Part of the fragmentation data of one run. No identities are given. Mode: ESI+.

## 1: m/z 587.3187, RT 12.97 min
80.0547:2 83.0861:3 97.1016:5 98.9845:11 104.1074:18 109.1012:4 155.0104:16 173.0208:12 184.0736:5 261.0357:6 326.2751:5 327.2887:100 328.2923:27 335.0723:6 550.7325:3

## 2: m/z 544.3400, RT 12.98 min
86.0968:13 88.0398:4 98.9846:10 104.1073:80 105.1105:2 106.0502:4 127.0392:4 146.9816:30 155.0096:2 173.0208:4 184.0732:35 261.0367:10 339.2890:8 359.2573:2 361.2713:5 485.2632:100 486.2667:28 544.3369:28

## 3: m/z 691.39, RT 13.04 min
109.1013:3 237.2208:4 239.2350:4 268.2992:12 269.3016:2 280.2630:3 338.3047:20 339.3071:8 356.3154:73 357.3187:23 358.3216:4 374.3259:29 375.3289:10 492.3089:4 510.3185:10 511.3240:3 549.4874:100 550.4908:52 551.4938:11

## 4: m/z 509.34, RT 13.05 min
86.0969:3 104.1073:41 184.0732:100 492.3442:9

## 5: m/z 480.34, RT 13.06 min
104.1073:9 168.0782:100 169.0813:3 184.0726:12 287.9666:2 325.2736:32 326.2762:7 339.2883:4 462.3342:8 463.3394:2 480.3454:21

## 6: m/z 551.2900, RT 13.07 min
86.0969:4 104.1073:4 184.0732:100 185.0769:10 533.2786:26 534.2834:8 551.2890:14

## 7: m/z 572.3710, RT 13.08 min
86.0970:5 98.9847:5 104.1073:47 105.1107:3 109.0286:2 146.9820:3 173.0206:4 184.0732:100 185.0762:4 261.0370:3 313.2727:14 383.2793:4 554.3593:5 572.3705:4

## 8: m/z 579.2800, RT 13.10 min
104.1073:20 168.0476:2 184.0732:3 230.9938:3 249.0042:3 310.3754:2 313.2763:2 341.0521:2 353.2218:3 353.2655:100 354.2683:19 543.7078:3 579.2847:10

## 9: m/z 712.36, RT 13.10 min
104.1077:5 128.8838:3 133.0858:5 144.1723:3 164.0088:21 176.9926:19 265.0075:5 310.7177:4 322.3997:4 333.8394:4 396.3096:19 427.0615:17 495.1611:15 549.4888:13 550.3109:100 551.3140:24 558.3622:45 559.3657:16 571.4715:16 572.4769:6 712.3610:38

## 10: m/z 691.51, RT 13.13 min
97.1016:3 106.0502:3 109.1015:3 118.0501:4 135.1169:3 237.2210:4 239.2364:3 268.2994:17 269.3022:3 338.3046:32 339.3083:10 356.3152:100 357.3186:35 358.3224:5 374.3258:38 375.3291:15 376.3350:2 436.2792:4 492.3075:6 510.3185:10 511.3203:5 549.4874:74 550.4908:45 551.4921:11

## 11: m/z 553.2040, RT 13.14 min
104.1072:17 149.0235:8 168.0784:21 184.0730:66 185.0756:5 186.0779:6 203.0703:4 261.0720:7 293.1364:4 315.1199:20 316.1248:5 333.1307:14 344.7731:4 473.3433:5 481.1444:17 489.2868:4 534.2809:25 535.2831:5 553.2045:100

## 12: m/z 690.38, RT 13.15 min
97.1015:2 118.0501:3 237.2214:3 239.2357:3 268.2993:13 269.3020:2 338.3047:27 339.3074:7 356.3153:100 357.3183:24 374.3258:40 375.3295:10 436.2817:4 492.3090:5 510.3185:12 511.3202:3 549.4873:71 550.4908:29

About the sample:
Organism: Theonella swinhoei
Mass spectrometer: Q Exactive
Preparation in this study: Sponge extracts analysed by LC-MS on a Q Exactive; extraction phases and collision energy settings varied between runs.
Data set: Theonella swinhoei (white chemotype)
